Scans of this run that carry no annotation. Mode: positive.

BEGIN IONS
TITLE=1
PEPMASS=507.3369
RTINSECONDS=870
104.106 100
184.073 39
124.999 12
86.096 10
END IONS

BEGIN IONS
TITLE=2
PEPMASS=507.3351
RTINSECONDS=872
104.106 100
184.073 38
124.999 12
86.096 11
END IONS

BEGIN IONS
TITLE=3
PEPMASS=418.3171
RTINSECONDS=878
136.062 100
418.317 43
119.034 2
END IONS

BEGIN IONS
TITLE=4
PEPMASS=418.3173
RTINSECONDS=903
136.061 100
418.317 41
153.040 3
END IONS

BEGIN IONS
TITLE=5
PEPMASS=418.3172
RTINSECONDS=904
136.062 100
418.318 38
153.041 3
END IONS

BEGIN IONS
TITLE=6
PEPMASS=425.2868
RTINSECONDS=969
425.287 100
85.028 13
407.330 4
173.097 3
81.070 3
END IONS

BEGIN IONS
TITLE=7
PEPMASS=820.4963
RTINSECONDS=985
184.073 100
277.179 60
820.494 32
137.059 21
411.324 12
802.482 10
86.096 4
111.043 3
END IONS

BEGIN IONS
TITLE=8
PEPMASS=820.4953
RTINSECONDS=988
277.180 100
184.073 79
820.496 45
137.059 35
249.185 20
802.487 15
617.477 15
231.175 13
635.487 9
818.590 6
364.214 5
111.044 4
203.179 4
95.085 4
END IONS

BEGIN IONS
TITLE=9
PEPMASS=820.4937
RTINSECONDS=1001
184.072 100
277.178 61
820.490 26
249.184 15
802.483 10
617.476 9
86.096 4
END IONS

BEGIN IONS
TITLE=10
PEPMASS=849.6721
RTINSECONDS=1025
425.340 100
191.106 41
184.073 31
407.330 18
173.095 8
175.111 5
215.141 2
104.106 2
END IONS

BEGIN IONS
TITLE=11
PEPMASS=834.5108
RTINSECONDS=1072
184.073 100
277.180 54
834.512 28
137.059 13
249.185 11
832.572 11
649.501 7
802.487 7
617.477 6
86.096 4
104.107 3
END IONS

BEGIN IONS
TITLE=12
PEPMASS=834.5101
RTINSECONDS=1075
184.073 100
277.180 69
834.512 32
137.059 15
249.185 13
832.575 11
617.478 8
802.484 7
231.174 7
649.502 6
86.096 3
104.107 3
END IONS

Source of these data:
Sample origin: Orbicella faveolata
Instrument: impact II
Preparation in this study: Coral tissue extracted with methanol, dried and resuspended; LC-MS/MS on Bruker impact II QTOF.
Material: coral tissue extract
Treatment: amoxicillin and epoxy
Health: healthy (SCTLD absent)
Setting: ECA
Time: Fall
Dataset: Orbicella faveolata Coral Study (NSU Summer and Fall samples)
